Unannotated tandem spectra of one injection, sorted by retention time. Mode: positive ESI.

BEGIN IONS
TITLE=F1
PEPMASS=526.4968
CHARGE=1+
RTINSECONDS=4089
526.497 100
507.569 2
269.303 2
297.334 1
268.300 1
296.331 1
END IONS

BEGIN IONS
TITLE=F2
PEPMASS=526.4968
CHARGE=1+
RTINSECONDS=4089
509.552 100
507.724 74
END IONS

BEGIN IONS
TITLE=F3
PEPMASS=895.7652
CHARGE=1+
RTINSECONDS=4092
810.731 100
877.949 84
878.844 51
837.788 49
836.682 33
835.636 32
488.301 19
710.690 19
877.109 16
622.580 13
184.078 13
439.423 12
481.694 12
639.525 12
613.354 12
712.736 11
783.768 10
625.603 9
580.677 9
408.477 9
480.538 9
487.330 8
596.912 8
650.685 8
748.926 8
765.016 7
451.665 7
592.661 7
END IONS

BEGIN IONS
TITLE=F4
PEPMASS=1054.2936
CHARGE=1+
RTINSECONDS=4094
355.069 100
281.051 83
221.084 79
341.017 55
149.045 53
299.061 49
225.043 40
359.028 40
415.036 33
285.009 31
239.095 24
207.032 17
147.065 17
266.999 17
400.983 15
344.976 14
429.088 11
326.965 10
167.055 7
418.994 6
475.000 4
209.012 4
324.987 3
265.020 3
295.102 3
460.952 3
489.054 2
END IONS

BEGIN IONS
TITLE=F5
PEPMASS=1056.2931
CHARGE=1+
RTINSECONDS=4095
221.084 100
281.051 96
355.069 91
149.045 79
341.017 64
299.061 61
225.042 55
356.070 43
359.028 39
285.009 36
357.067 34
239.095 29
415.036 27
282.051 26
147.065 25
207.032 24
266.999 24
342.018 23
343.015 19
283.047 19
222.084 18
400.983 17
300.062 16
360.029 14
417.034 14
223.080 14
361.025 13
416.037 12
END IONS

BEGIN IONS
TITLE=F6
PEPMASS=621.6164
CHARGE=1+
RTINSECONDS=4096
365.323 100
347.366 66
309.280 52
239.136 44
603.661 44
407.411 39
155.042 35
351.348 32
197.110 31
297.273 29
183.143 29
169.097 28
225.128 28
379.412 28
211.135 27
463.495 26
253.218 23
604.646 20
141.112 19
425.413 18
565.316 17
127.037 13
481.485 13
453.486 12
561.437 11
113.123 10
602.707 10
393.431 10
END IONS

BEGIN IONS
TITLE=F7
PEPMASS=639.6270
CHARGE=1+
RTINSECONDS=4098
621.627 100
201.091 56
622.687 34
581.546 18
579.457 16
631.058 15
339.394 14
583.379 14
283.234 14
173.135 14
582.557 13
365.317 10
453.504 9
565.546 9
552.467 9
439.324 9
608.692 8
603.593 8
593.897 8
554.615 8
433.348 8
219.152 8
493.715 7
507.531 7
604.799 7
387.338 6
612.630 6
329.265 6
END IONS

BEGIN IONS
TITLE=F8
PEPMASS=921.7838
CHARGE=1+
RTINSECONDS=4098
184.073 100
552.607 56
185.077 9
146.981 6
670.530 6
360.144 5
124.999 5
109.100 5
319.872 5
169.845 4
534.540 4
500.944 4
458.826 4
792.028 4
889.958 4
272.039 4
127.058 4
372.291 4
101.072 4
483.810 4
END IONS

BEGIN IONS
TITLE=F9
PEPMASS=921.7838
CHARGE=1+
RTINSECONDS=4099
552.657 100
904.850 31
904.043 30
494.535 27
862.674 25
522.602 24
493.528 24
648.634 21
521.622 20
839.751 15
551.657 14
465.483 14
437.512 14
647.612 13
438.390 11
466.459 10
593.406 9
903.040 8
886.947 8
617.660 8
536.405 8
550.516 8
409.477 8
693.518 7
861.736 7
639.542 7
637.567 7
621.658 6
END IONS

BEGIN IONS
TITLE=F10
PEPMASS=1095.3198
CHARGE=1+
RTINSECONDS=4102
1078.100 100
1077.237 82
1035.046 32
1037.457 31
1035.912 29
1034.154 28
512.561 25
925.269 23
490.501 22
808.605 18
1059.858 17
450.173 15
484.465 15
994.796 14
390.111 14
521.701 13
856.071 13
1009.740 13
486.486 13
1055.126 13
1058.869 13
921.868 13
389.164 12
1076.051 12
783.483 12
907.908 11
917.942 11
729.601 11
END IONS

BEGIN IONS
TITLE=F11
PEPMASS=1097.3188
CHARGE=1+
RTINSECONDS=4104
1079.136 100
1080.128 67
1037.081 57
1038.272 29
464.438 27
1062.061 22
883.963 18
390.122 18
713.026 17
1010.082 17
812.781 15
1039.907 15
970.967 15
696.934 12
388.953 12
489.690 12
1036.411 12
878.759 11
1021.300 11
692.417 10
818.949 10
453.147 10
894.935 10
685.465 9
673.690 9
786.655 9
527.467 9
661.757 9
END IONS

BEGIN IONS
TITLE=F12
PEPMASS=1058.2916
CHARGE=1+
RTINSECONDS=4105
357.067 100
356.097 83
355.070 77
431.080 67
505.228 48
358.107 44
429.126 43
283.076 37
432.187 34
282.108 34
430.113 33
506.240 31
343.054 31
1041.366 29
280.995 28
504.149 24
359.201 24
1040.540 24
503.112 23
507.197 21
342.113 17
579.379 16
267.014 15
340.988 14
433.151 14
268.036 14
269.023 10
1021.917 9
END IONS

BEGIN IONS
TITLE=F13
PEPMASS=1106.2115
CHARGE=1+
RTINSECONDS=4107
553.611 100
552.608 56
554.614 48
296.331 5
297.334 4
555.614 3
535.601 2
END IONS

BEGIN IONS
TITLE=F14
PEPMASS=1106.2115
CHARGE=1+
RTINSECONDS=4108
552.995 100
553.748 92
554.603 30
END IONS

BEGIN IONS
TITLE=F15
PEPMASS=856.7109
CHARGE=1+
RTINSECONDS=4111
184.021 100
838.912 7
797.913 4
592.581 4
715.920 4
838.068 3
185.016 3
769.533 2
839.921 2
771.810 2
END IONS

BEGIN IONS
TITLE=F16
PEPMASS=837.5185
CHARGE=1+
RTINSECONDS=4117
463.510 100
445.539 56
778.742 23
820.387 17
340.012 15
819.176 4
777.778 4
462.080 2
END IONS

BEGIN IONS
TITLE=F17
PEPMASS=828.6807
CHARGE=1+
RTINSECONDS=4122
184.006 100
810.895 8
811.739 5
687.806 5
392.346 4
769.696 4
546.681 4
490.427 2
576.570 2
629.693 2
END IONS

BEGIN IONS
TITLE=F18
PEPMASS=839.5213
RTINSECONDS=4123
780.716 100
463.522 68
465.541 59
464.518 56
447.515 38
445.513 35
822.691 33
779.698 22
564.616 22
822.020 21
792.584 18
340.083 8
762.628 8
342.042 6
781.882 5
754.613 5
656.671 4
796.860 4
341.098 4
712.727 4
563.771 4
462.503 3
795.769 3
277.347 3
682.762 2
348.340 2
250.278 2
375.316 2
END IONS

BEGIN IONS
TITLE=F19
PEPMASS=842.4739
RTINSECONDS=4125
825.797 100
521.506 96
184.000 30
495.475 30
597.570 23
625.581 22
569.579 19
824.938 14
392.326 13
782.567 12
571.598 11
287.189 10
543.529 9
575.594 8
451.407 7
807.734 7
823.843 6
313.331 6
420.395 5
599.561 4
269.236 4
523.616 4
701.767 4
783.778 3
476.438 3
577.720 2
757.809 2
423.467 2
END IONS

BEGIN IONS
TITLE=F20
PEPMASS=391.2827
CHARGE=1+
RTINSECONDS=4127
148.952 100
279.140 98
113.043 30
167.023 23
261.018 19
373.358 15
71.090 14
278.230 4
374.174 3
END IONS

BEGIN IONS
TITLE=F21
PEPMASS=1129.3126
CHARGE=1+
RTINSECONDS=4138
221.084 100
355.069 89
281.050 87
341.016 82
149.045 82
225.042 77
359.028 62
299.061 62
356.070 38
285.009 37
357.067 31
147.066 27
282.051 25
239.095 25
342.017 24
266.999 24
207.033 23
283.048 23
343.016 23
400.984 22
415.037 21
360.029 18
578.622 18
552.607 17
300.060 16
222.083 15
429.088 14
361.026 13
END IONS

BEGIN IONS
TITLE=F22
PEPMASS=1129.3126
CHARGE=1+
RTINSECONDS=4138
221.084 100
355.070 84
281.051 76
341.017 75
149.045 72
225.043 57
299.061 51
359.029 50
356.070 38
285.009 36
342.017 33
239.095 29
415.036 22
207.032 21
147.065 21
222.084 21
266.998 21
282.051 21
400.984 19
300.061 17
360.028 17
429.089 14
416.034 14
430.090 12
226.044 11
401.986 10
167.055 10
344.976 10
END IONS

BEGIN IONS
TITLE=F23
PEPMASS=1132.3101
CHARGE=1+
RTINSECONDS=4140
221.084 100
149.045 78
281.051 68
355.070 59
357.068 54
341.018 52
225.043 50
299.061 49
356.070 45
343.016 35
282.052 34
222.084 34
283.049 33
342.018 33
285.010 31
239.095 30
361.028 29
147.065 28
359.029 26
223.080 26
300.063 23
301.058 23
580.635 23
417.032 22
552.609 21
360.030 18
266.998 17
207.032 16
END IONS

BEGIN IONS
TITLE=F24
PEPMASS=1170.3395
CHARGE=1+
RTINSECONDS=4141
1153.328 100
919.980 51
982.941 29
870.154 29
557.861 28
1110.920 26
532.367 25
1096.939 23
1113.523 22
389.974 21
558.608 20
437.372 20
1053.112 20
771.844 20
1144.053 19
986.739 19
1075.966 18
1126.960 18
888.872 17
1005.115 16
1111.863 15
546.663 14
1135.380 14
891.711 14
447.501 13
1042.908 13
901.094 13
588.549 13
END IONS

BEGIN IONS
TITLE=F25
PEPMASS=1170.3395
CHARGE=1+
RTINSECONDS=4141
1110.249 100
1152.118 98
1153.126 76
557.548 45
1082.209 38
1038.211 28
1096.214 27
617.582 27
855.975 27
1154.288 25
585.695 25
1046.877 25
1055.963 24
1126.135 22
367.326 21
1112.022 20
561.354 20
535.540 19
852.844 19
1028.964 18
615.755 18
263.274 18
587.531 17
899.798 16
608.761 16
1123.037 16
723.803 16
927.753 15
END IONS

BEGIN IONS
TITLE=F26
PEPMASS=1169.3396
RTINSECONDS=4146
560.521 100
1151.109 82
1152.031 41
561.690 18
1133.923 18
577.635 17
586.575 16
1091.042 14
436.674 13
480.481 13
997.730 12
559.267 11
1160.698 11
808.843 10
772.447 10
1087.617 10
438.177 10
917.004 10
532.419 9
975.186 8
1080.207 8
1084.560 8
999.056 8
793.924 8
596.925 8
1128.293 8
450.404 8
841.348 8
END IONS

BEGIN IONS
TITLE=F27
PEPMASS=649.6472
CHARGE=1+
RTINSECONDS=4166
393.418 100
375.438 90
239.200 60
297.293 52
631.757 46
169.118 42
211.137 41
407.491 41
155.130 36
197.159 32
183.197 31
225.224 30
351.381 27
379.437 24
281.343 23
141.016 18
127.094 16
593.516 16
339.414 15
632.709 13
425.452 10
336.866 10
369.453 10
165.206 10
589.497 8
575.386 8
591.622 8
607.828 7
END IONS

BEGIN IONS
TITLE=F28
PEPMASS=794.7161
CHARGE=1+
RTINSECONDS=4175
549.668 100
521.844 83
495.893 76
523.586 56
577.608 38
550.407 34
522.829 19
496.761 15
524.493 13
777.781 12
578.547 8
495.223 7
778.740 4
551.419 2
END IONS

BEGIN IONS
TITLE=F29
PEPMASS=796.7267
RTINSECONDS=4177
550.590 100
551.579 99
523.555 73
522.550 62
496.519 60
524.564 52
497.516 45
525.551 45
549.580 30
579.613 28
495.528 26
779.796 25
578.605 24
521.581 23
778.784 7
577.608 6
737.715 5
552.580 2
END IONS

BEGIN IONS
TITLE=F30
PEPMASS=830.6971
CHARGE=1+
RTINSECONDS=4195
183.999 100
574.568 11
602.589 10
812.826 10
573.542 8
689.712 8
601.527 7
811.909 4
576.665 3
548.569 2
END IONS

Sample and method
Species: Homo sapiens
Instrument: LTQ Orbitrap Velos
Study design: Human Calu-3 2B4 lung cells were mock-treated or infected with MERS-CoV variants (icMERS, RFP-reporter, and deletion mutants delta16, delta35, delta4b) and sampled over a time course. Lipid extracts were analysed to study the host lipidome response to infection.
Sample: treatment: MERS-CoV delta16 mutant infection; material: Calu-3 2B4 cells; method: lipidomics, positive mode; time: 3 hours
Study: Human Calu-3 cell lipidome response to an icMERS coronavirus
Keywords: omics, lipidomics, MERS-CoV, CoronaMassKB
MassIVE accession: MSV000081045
